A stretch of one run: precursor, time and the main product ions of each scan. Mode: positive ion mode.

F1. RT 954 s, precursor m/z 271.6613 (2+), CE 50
- (60.6513 0.069)
- (70.0650 1.000)
- (71.2504 0.072)
- (84.0820 0.086)
- (112.0872 0.103)
- (127.0868 0.112)
- (228.4126 0.230)
- (232.9623 0.084)
- (277.2014 0.081)
- (525.7432 0.077)

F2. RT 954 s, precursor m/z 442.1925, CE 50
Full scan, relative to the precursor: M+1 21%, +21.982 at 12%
- (63.9172 0.341)
- (70.0651 0.483)
- (84.0805 0.634)
- (102.0561 0.348)
- (103.8807 0.323)
- (110.0712 1.000)
- (156.0764 0.602)
- (185.9415 0.367)
- (351.7233 0.382)
- (398.3960 0.380)

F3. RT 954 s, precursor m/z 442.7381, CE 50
- (70.0651 1.000)
- (84.0806 0.856)
- (154.1768 0.415)
- (176.9629 0.396)

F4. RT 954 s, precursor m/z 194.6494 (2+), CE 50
- (63.1690 0.173)
- (76.9595 0.144)
- (84.0808 0.606)
- (121.4638 0.141)
- (141.9204 0.163)
- (172.9820 0.146)
- (185.3149 0.149)
- (190.3602 0.140)
- (228.4174 1.000)
- (278.8604 0.163)

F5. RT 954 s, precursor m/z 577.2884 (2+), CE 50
- (137.3528 0.156)
- (215.3459 0.168)
- (228.3718 0.257)
- (228.4176 1.000)
- (496.5589 0.188)
- (577.2939 0.303)

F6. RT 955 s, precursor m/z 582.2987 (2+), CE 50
- (209.5920 0.160)
- (228.4178 1.000)
- (307.9999 0.146)

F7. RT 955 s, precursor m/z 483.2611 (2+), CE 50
- (140.4971 0.041)
- (228.4113 1.000)
- (711.7711 0.048)

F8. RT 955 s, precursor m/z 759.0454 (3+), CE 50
- (187.1054 0.069)
- (228.4049 1.000)
- (228.4368 0.459)
- (911.4516 0.090)
- (1045.9255 0.085)

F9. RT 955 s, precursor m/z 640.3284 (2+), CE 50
- (141.9448 0.080)
- (170.2354 0.093)
- (228.4072 1.000)
- (228.4387 0.295)
- (640.3317 0.125)
- (1223.1001 0.093)

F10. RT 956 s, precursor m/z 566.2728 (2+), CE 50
- (129.1020 0.251)
- (228.4180 1.000)
- (237.4211 0.154)
- (515.1115 0.154)
- (532.4033 0.168)

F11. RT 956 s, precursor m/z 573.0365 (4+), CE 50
- (163.5446 0.034)
- (172.3852 0.038)
- (183.8306 0.038)
- (228.4176 1.000)
- (228.4466 0.049)
- (433.9078 0.041)
- (557.2817 0.052)
- (938.1203 0.049)
- (1529.5186 0.055)

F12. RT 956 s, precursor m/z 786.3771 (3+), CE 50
- (203.3820 0.228)
- (228.3847 0.924)
- (228.4368 1.000)
- (274.5670 0.233)
- (999.0555 0.235)

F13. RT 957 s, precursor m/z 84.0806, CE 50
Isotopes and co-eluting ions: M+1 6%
- (56.0494 0.238)
- (84.0807 1.000)

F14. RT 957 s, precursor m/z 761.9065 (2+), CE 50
- (176.8692 0.232)
- (228.4164 1.000)
- (1195.6238 0.263)

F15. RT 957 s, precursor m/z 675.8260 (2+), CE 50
- (228.3181 0.257)
- (228.3818 0.504)
- (228.4295 1.000)
- (228.4930 0.195)
- (377.5016 0.196)

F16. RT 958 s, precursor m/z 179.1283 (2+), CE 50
- (55.0540 0.021)
- (56.0494 0.035)
- (67.0542 0.024)
- (72.0807 0.161)
- (84.0806 1.000)
- (85.0839 0.024)
- (129.1021 0.078)
- (130.0862 0.131)
- (147.1127 0.133)
- (246.1819 0.022)

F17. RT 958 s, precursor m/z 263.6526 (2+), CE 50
- (70.0650 1.000)
- (84.0443 0.290)
- (84.0806 0.510)
- (86.0962 0.438)
- (102.0549 0.099)
- (110.0714 0.248)
- (130.0494 0.145)
- (228.4026 0.527)
- (228.4344 0.332)
- (249.1344 0.180)

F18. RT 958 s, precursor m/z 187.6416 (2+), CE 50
- (72.0808 0.457)
- (84.0807 0.314)
- (86.0963 0.524)
- (88.1833 0.154)
- (101.5249 0.144)
- (120.0806 0.258)
- (171.0722 0.159)
- (228.3980 0.362)
- (228.4290 1.000)
- (234.6007 0.141)

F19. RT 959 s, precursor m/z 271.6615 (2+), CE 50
- (58.5495 0.124)
- (70.0650 1.000)
- (90.4391 0.141)
- (134.8544 0.123)
- (228.3951 0.236)
- (228.4266 0.840)

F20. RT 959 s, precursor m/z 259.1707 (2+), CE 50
- (56.0494 0.047)
- (84.0444 0.156)
- (84.0806 1.000)
- (85.0842 0.081)
- (86.0963 0.219)
- (102.0551 0.060)
- (129.1021 0.141)
- (130.0501 0.040)
- (228.4058 0.130)
- (228.4368 0.039)

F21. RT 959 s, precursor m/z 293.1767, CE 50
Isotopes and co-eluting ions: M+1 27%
- (59.0582 0.204)
- (70.0648 1.000)
- (84.0808 0.519)
- (170.9442 0.210)

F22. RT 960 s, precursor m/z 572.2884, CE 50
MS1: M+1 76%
- (70.0652 0.911)
- (84.0809 0.733)
- (86.0603 1.000)
- (138.1136 0.358)

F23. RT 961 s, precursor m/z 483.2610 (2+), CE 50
- (121.8422 0.196)
- (124.2730 0.184)
- (131.8468 0.215)
- (205.0910 0.189)
- (228.4053 1.000)
- (228.4363 0.373)
- (334.0052 0.198)
- (364.4999 0.192)
- (391.9694 0.199)
- (406.7498 0.199)

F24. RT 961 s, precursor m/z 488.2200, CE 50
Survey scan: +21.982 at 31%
- (119.2375 0.084)
- (228.4232 1.000)
- (242.3766 0.093)

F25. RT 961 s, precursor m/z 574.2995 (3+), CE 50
- (180.6652 0.113)
- (228.4176 1.000)
- (578.5526 0.109)
- (1422.0887 0.127)

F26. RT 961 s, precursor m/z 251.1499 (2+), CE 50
- (82.0525 0.155)
- (84.0445 0.117)
- (84.0806 1.000)
- (86.0962 0.274)
- (110.0712 0.911)
- (166.0614 0.132)
- (178.1338 0.183)
- (228.4020 0.129)
- (228.4339 0.131)
- (251.1497 0.350)

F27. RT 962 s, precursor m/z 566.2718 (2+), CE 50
- (122.0621 0.139)
- (129.1026 0.188)
- (170.2076 0.160)
- (228.4176 1.000)
- (942.4823 0.151)

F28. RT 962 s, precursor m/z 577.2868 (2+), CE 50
- (175.2621 0.142)
- (228.4182 1.000)
- (670.0562 0.164)

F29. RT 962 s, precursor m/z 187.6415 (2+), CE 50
- (55.0542 0.034)
- (56.0495 0.048)
- (67.0542 0.031)
- (70.0650 0.031)
- (72.0806 0.164)
- (84.0806 1.000)
- (129.1021 0.076)
- (130.0864 0.102)
- (147.1124 0.103)
- (228.4189 0.060)

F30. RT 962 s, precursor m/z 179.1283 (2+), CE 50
- (55.0542 0.025)
- (56.0495 0.039)
- (67.0540 0.030)
- (72.0807 0.145)
- (84.0807 1.000)
- (129.1022 0.060)
- (130.0861 0.129)
- (147.1128 0.113)
- (228.4175 0.113)
- (246.1814 0.021)

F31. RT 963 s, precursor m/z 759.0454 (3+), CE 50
- (228.4166 1.000)
- (1646.1151 0.304)
- (1818.0748 0.247)

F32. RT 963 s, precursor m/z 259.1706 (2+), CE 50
- (56.0496 0.046)
- (84.0444 0.133)
- (84.0807 1.000)
- (85.0838 0.132)
- (86.0963 0.189)
- (129.1021 0.139)
- (130.0504 0.039)
- (130.0863 0.051)
- (147.1130 0.042)
- (228.4111 0.431)

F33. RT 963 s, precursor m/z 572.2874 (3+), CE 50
- (155.3897 0.331)
- (228.3799 0.796)
- (228.4317 1.000)
- (228.4504 0.684)
- (286.5247 0.412)
- (383.4484 0.411)
- (409.8707 0.328)
- (410.7102 0.335)
- (639.6204 0.420)

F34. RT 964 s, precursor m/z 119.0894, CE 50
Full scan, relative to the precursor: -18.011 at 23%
- (47.7883 0.675)
- (57.5398 0.896)
- (62.9807 0.631)
- (65.6260 0.715)
- (95.0916 0.737)
- (103.0543 1.000)

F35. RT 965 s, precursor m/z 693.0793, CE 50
- (84.0807 0.641)
- (86.0603 1.000)
- (170.0356 0.563)
- (231.2808 0.618)

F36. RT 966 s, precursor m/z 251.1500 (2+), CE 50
- (82.0526 0.145)
- (84.0443 0.119)
- (84.0807 1.000)
- (86.0963 0.267)
- (110.0712 0.932)
- (129.1016 0.172)
- (178.1338 0.201)
- (223.1558 0.112)
- (228.4271 0.227)
- (251.1500 0.439)

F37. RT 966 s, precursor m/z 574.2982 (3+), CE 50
- (228.4177 1.000)
- (348.2499 0.138)
- (501.6234 0.143)
- (511.9250 0.154)
- (941.9262 0.128)

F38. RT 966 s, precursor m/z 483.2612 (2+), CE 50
- (196.4095 0.094)
- (228.4175 1.000)
- (296.2583 0.105)

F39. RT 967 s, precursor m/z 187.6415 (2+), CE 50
- (53.6402 0.073)
- (70.0652 0.131)
- (71.5911 0.070)
- (72.0809 0.108)
- (84.0806 1.000)
- (129.1028 0.079)
- (130.0861 0.106)
- (147.1136 0.108)
- (203.3795 0.076)
- (228.4174 0.392)

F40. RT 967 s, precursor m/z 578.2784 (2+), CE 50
- (127.0867 0.197)
- (228.4093 1.000)
- (578.2803 0.396)

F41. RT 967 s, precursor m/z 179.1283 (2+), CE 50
- (54.5706 0.056)
- (61.9845 0.067)
- (72.0805 0.118)
- (84.0806 1.000)
- (130.0866 0.128)
- (147.1131 0.105)
- (228.4174 0.290)

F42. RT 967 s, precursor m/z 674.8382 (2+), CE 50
- (156.3151 0.188)
- (158.8362 0.178)
- (197.1033 0.237)
- (228.4270 1.000)
- (263.3479 0.172)
- (522.8566 0.179)
- (674.8398 0.662)
- (924.4891 0.221)

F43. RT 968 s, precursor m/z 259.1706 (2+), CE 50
- (69.0695 0.035)
- (84.0443 0.196)
- (84.0806 1.000)
- (86.0963 0.180)
- (102.0549 0.060)
- (129.1024 0.149)
- (130.0502 0.070)
- (228.3969 0.095)
- (228.4287 0.289)
- (392.6600 0.027)

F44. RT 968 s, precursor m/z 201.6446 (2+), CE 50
- (55.0541 0.259)
- (60.0555 0.063)
- (70.0650 0.228)
- (72.0806 1.000)
- (84.0807 0.410)
- (129.1023 0.063)
- (175.1180 0.232)
- (228.4102 0.592)
- (228.4413 0.064)
- (303.2148 0.089)

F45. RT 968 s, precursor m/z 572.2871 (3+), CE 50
- (169.2120 0.218)
- (228.4287 1.000)
- (255.8725 0.181)
- (275.4499 0.186)
- (483.6521 0.182)
- (642.9978 0.211)
- (860.4625 0.214)
- (1013.7778 0.215)
- (1155.5144 0.250)

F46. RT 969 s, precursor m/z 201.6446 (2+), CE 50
- (58.8414 0.282)
- (72.0808 0.509)
- (84.0809 0.469)
- (86.0966 0.828)
- (86.5531 0.248)
- (87.8177 0.308)
- (132.1019 0.295)
- (150.9097 0.321)
- (158.6821 0.291)
- (228.4128 1.000)

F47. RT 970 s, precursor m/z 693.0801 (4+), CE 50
- (228.4179 1.000)
- (344.6725 0.071)
- (346.6255 0.069)
- (741.9860 0.078)
- (1945.6221 0.097)

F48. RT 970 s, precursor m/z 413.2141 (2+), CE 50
- (93.0449 0.061)
- (110.0711 0.896)
- (136.8707 0.057)
- (228.4176 1.000)
- (267.1084 0.082)

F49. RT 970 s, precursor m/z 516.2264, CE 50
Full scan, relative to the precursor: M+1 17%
- (84.0806 0.353)
- (93.9743 0.184)
- (108.6454 0.158)
- (193.3778 0.136)
- (228.4168 1.000)
- (361.9754 0.165)

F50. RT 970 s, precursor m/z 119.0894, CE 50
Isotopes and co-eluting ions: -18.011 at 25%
- (50.8639 0.421)
- (70.6344 0.481)
- (73.0839 1.000)
- (91.0542 0.555)
- (100.8433 0.463)

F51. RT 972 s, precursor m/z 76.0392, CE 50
- (59.0674 1.000)

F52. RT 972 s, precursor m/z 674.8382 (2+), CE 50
- (171.0761 0.333)
- (197.1027 0.436)
- (228.4273 0.380)
- (283.3679 0.175)
- (295.6890 0.179)
- (610.8088 0.233)
- (674.8379 1.000)
- (868.4283 0.215)
- (1028.5264 0.190)
- (1104.8453 0.183)

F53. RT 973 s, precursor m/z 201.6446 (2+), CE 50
- (50.8201 0.080)
- (55.0542 0.293)
- (70.0649 0.188)
- (72.0807 1.000)
- (84.0805 0.493)
- (116.0700 0.118)
- (175.1191 0.238)
- (228.4137 0.315)
- (228.4389 0.083)
- (303.2135 0.124)

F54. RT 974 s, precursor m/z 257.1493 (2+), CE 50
- (56.0534 0.066)
- (70.0652 0.113)
- (84.0810 0.116)
- (98.0600 0.190)
- (98.0963 1.000)
- (126.0546 0.077)
- (223.1441 0.094)
- (228.4068 0.134)
- (477.9442 0.070)
- (495.4845 0.066)

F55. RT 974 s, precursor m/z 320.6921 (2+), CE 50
- (78.5198 0.156)
- (84.0807 0.716)
- (110.0710 0.763)
- (129.1025 0.382)
- (175.9390 0.130)
- (228.4171 1.000)

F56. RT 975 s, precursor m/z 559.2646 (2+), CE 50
- (119.6639 0.157)
- (201.5824 0.171)
- (228.3980 0.326)
- (228.4288 1.000)
- (457.7267 0.174)
- (867.2880 0.164)
- (932.7266 0.174)

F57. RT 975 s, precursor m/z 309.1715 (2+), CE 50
- (70.0652 0.173)
- (84.0806 0.840)
- (89.8618 0.097)
- (115.0875 0.102)
- (116.0702 0.133)
- (129.1019 0.625)
- (206.5908 0.097)
- (228.4173 1.000)
- (389.8113 0.099)
- (432.2214 0.129)

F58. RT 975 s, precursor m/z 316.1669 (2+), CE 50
- (70.0651 0.548)
- (94.6638 0.187)
- (123.6349 0.181)
- (228.4028 1.000)
- (228.4351 0.744)
- (247.3358 0.165)
- (264.0451 0.172)
- (280.5495 0.182)
- (305.6633 0.190)
- (585.2407 0.172)

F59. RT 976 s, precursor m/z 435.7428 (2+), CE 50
- (104.5841 0.178)
- (201.1795 0.177)
- (223.2184 0.146)
- (228.4180 1.000)
- (508.1795 0.159)

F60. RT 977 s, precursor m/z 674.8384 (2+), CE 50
- (143.0823 0.314)
- (147.2259 0.165)
- (171.0758 0.215)
- (197.1034 0.476)
- (228.4278 0.360)
- (424.9868 0.178)
- (483.2481 0.192)
- (674.8363 1.000)
- (913.9339 0.168)
- (1050.4691 0.177)

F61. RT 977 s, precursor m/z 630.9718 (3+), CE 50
- (173.8095 0.211)
- (214.6318 0.181)
- (228.4061 1.000)
- (256.2815 0.206)
- (283.0621 0.226)
- (481.0451 0.202)
- (524.5518 0.188)
- (544.0296 0.191)
- (592.2354 0.199)
- (790.0802 0.204)

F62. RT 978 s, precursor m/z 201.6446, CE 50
- (55.0544 0.482)
- (70.0652 0.515)
- (72.0807 1.000)
- (84.0809 0.978)
- (108.9383 0.409)

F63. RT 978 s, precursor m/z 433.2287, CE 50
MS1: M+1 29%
- (79.6337 0.209)
- (84.0807 1.000)
- (87.2512 0.234)
- (110.0971 0.345)
- (139.5410 0.227)
- (168.9068 0.263)
- (228.3680 0.325)
- (228.4264 0.628)
- (228.4462 0.196)

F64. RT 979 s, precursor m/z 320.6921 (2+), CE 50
- (80.4001 0.101)
- (83.0605 0.158)
- (84.0805 1.000)
- (110.0711 0.848)
- (129.1021 0.261)
- (130.0861 0.114)
- (178.1343 0.148)
- (223.1566 0.153)
- (228.4308 0.207)
- (627.9655 0.118)

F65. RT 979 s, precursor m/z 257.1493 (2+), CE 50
- (84.0807 0.164)
- (93.9479 0.060)
- (98.0599 0.157)
- (98.0963 1.000)
- (223.1427 0.086)
- (228.4059 0.312)
- (228.4362 0.140)
- (296.4930 0.058)
- (390.8060 0.063)

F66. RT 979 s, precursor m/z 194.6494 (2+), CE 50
- (51.4626 0.167)
- (62.2922 0.165)
- (66.7612 0.189)
- (68.0989 0.188)
- (70.0649 0.437)
- (84.0810 0.524)
- (228.4272 1.000)
- (237.4062 0.170)

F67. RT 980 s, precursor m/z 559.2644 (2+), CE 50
- (150.0078 0.235)
- (228.4027 1.000)
- (228.4345 0.776)

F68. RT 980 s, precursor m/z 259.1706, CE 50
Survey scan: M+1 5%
- (84.0442 0.274)
- (84.0805 1.000)
- (100.1117 0.154)
- (129.1017 0.266)

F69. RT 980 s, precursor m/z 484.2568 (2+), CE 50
- (103.6585 0.294)
- (146.7046 0.290)
- (181.0188 0.268)
- (228.4000 0.629)
- (228.4314 1.000)
- (324.8992 0.303)
- (484.2587 0.566)
- (514.7449 0.281)
- (693.6132 0.282)

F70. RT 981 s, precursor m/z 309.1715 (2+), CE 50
- (70.0651 0.229)
- (84.0806 1.000)
- (102.0551 0.108)
- (120.8969 0.097)
- (129.1023 0.579)
- (129.1129 0.091)
- (228.4028 0.194)
- (228.4319 0.203)
- (432.2203 0.191)
- (473.2887 0.090)

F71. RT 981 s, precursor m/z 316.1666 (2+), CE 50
- (70.0650 0.892)
- (74.8266 0.171)
- (105.4413 0.173)
- (115.0868 0.189)
- (116.0708 0.235)
- (228.4067 1.000)
- (228.4372 0.266)
- (274.7381 0.171)
- (329.1591 0.188)
- (607.1966 0.162)

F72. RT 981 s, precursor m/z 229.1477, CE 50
- (70.0650 1.000)
- (84.0806 0.092)

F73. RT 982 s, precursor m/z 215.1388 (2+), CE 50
- (70.0650 1.000)
- (187.1216 0.021)
- (215.1391 0.037)
- (228.4302 0.031)

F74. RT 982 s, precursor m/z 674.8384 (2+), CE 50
- (171.0758 0.402)
- (228.4167 1.000)
- (263.3773 0.288)
- (349.8154 0.241)
- (401.0911 0.255)
- (512.2286 0.323)
- (541.3580 0.264)
- (674.8367 0.639)
- (1264.8872 0.305)

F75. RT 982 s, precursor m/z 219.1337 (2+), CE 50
- (60.0441 0.369)
- (64.5309 0.299)
- (74.0603 0.617)
- (84.0808 1.000)
- (86.0962 0.521)
- (91.0544 0.420)
- (107.0486 0.295)
- (117.6826 0.286)
- (136.0759 0.874)
- (228.4106 0.490)

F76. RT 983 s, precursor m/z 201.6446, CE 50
- (70.0652 0.628)
- (71.9104 0.459)
- (72.0805 0.921)
- (84.0808 1.000)
- (136.8416 0.438)
- (146.8220 0.458)

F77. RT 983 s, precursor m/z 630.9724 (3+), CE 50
- (228.4079 1.000)
- (228.4389 0.326)
- (280.0882 0.142)
- (689.9418 0.172)
- (697.3930 0.170)
- (1318.6967 0.189)

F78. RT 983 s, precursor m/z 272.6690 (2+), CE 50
- (60.0555 0.132)
- (70.0651 0.595)
- (72.0807 0.180)
- (84.0805 0.214)
- (96.8851 0.121)
- (111.8980 0.116)
- (158.0488 0.132)
- (228.4031 1.000)
- (228.4354 0.654)
- (510.2864 0.127)

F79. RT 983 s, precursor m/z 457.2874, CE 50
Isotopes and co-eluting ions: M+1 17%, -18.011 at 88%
- (70.0650 1.000)
- (84.0807 0.724)
- (287.8087 0.191)
- (457.2845 0.433)

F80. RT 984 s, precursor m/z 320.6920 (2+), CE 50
- (77.6094 0.146)
- (84.0805 1.000)
- (110.0709 0.717)
- (115.3619 0.151)
- (129.1024 0.212)
- (178.1339 0.171)
- (193.7629 0.143)
- (228.4293 0.545)
- (601.1064 0.156)

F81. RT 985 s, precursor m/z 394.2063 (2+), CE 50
- (84.0808 0.338)
- (93.7015 0.268)
- (129.1025 0.385)
- (162.0470 0.286)
- (228.4168 1.000)
- (406.9678 0.288)
- (440.5904 0.295)
- (495.4161 0.273)
- (510.3834 0.323)
- (515.2560 0.296)

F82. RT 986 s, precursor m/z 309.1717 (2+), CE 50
- (70.0653 0.505)
- (84.0809 0.947)
- (136.2296 0.409)
- (179.6831 0.418)
- (228.4104 1.000)
- (271.8650 0.485)
- (382.1269 0.509)
- (394.2485 0.424)
- (512.0522 0.433)
- (551.6505 0.509)

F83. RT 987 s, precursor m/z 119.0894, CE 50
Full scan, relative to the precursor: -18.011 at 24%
- (65.9305 0.582)
- (73.0840 1.000)
- (83.6264 0.612)
- (87.9787 0.494)
- (89.7123 0.559)

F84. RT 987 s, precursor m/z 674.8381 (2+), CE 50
- (166.2096 0.461)
- (228.3821 0.804)
- (228.4009 0.833)
- (228.4329 0.880)
- (228.4514 1.000)
- (228.6899 0.462)
- (322.3230 0.522)
- (564.5687 0.523)
- (669.1335 0.468)
- (674.8394 0.463)

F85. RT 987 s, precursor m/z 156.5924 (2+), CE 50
- (60.0558 0.089)
- (70.0650 0.273)
- (82.0523 0.056)
- (83.0604 0.149)
- (93.0448 0.137)
- (110.0712 1.000)
- (111.0749 0.050)
- (116.0720 0.048)
- (175.1189 0.080)
- (228.4230 0.166)

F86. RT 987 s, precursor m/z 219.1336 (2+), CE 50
- (60.0444 0.769)
- (72.0810 0.331)
- (74.0601 0.958)
- (84.0803 0.272)
- (86.0964 0.852)
- (105.9956 0.232)
- (132.1016 0.276)
- (216.4773 0.228)
- (228.4073 1.000)

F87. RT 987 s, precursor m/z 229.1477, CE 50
- (70.0650 1.000)
- (84.0806 0.037)

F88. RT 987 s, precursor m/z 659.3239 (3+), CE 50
- (153.7480 0.143)
- (228.4272 1.000)
- (292.9084 0.202)
- (705.7563 0.169)
- (911.4370 0.187)
- (1575.3092 0.172)

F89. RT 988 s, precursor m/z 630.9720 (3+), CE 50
- (228.4278 1.000)
- (1548.4211 0.537)

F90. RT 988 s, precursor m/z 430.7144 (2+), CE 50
- (114.4629 0.270)
- (130.0861 0.462)
- (206.8509 0.334)
- (228.4038 1.000)
- (228.4350 0.779)
- (381.3965 0.263)
- (453.7321 0.328)
- (485.7523 0.281)
- (815.9199 0.326)

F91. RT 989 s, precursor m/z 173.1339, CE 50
- (56.0497 0.338)
- (70.0652 0.815)
- (84.0809 1.000)
- (130.1237 0.241)

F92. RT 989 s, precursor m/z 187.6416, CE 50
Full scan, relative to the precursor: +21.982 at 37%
- (50.4769 0.317)
- (54.7374 0.253)
- (62.1335 0.325)
- (70.0651 0.624)
- (84.0809 1.000)
- (107.1996 0.348)
- (139.9368 0.278)

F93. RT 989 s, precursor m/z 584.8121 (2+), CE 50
- (228.3874 0.216)
- (228.4175 1.000)
- (584.8096 0.268)
- (607.1655 0.174)

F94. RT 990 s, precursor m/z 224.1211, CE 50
- (84.0809 1.000)
- (110.0712 0.531)
- (122.9531 0.435)
- (131.3221 0.475)

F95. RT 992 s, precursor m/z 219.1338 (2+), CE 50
- (56.0496 0.288)
- (60.0444 0.630)
- (72.0807 0.254)
- (74.0596 0.729)
- (83.4152 0.181)
- (84.0807 0.410)
- (86.0963 0.569)
- (147.6990 0.179)
- (228.4254 1.000)
- (229.0736 0.174)

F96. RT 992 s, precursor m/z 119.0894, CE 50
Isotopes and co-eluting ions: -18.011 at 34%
- (47.2096 0.875)
- (101.0439 0.765)
- (103.0542 1.000)
- (104.6797 0.917)

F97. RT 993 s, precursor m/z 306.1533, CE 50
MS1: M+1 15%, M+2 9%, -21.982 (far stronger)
- (86.0136 0.423)
- (154.2018 0.429)
- (178.0581 1.000)
- (306.1554 0.693)

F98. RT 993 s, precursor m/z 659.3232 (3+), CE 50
- (228.3955 0.222)
- (228.4269 1.000)
- (249.2404 0.068)
- (422.4536 0.070)

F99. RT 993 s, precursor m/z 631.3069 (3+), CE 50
- (177.1917 0.168)
- (179.2111 0.167)
- (203.9253 0.181)
- (228.4051 1.000)
- (228.4372 0.539)
- (249.7637 0.193)

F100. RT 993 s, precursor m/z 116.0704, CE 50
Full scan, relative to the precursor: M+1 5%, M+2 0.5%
- (70.0650 1.000)
- (116.0706 0.186)

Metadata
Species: Escherichia coli
Acquired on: Thermo Orbitrap Exploris 240
Dose: 4x MIC
Time: 0 h
Material: culture supernatant
Strain: clinical isolate
Project: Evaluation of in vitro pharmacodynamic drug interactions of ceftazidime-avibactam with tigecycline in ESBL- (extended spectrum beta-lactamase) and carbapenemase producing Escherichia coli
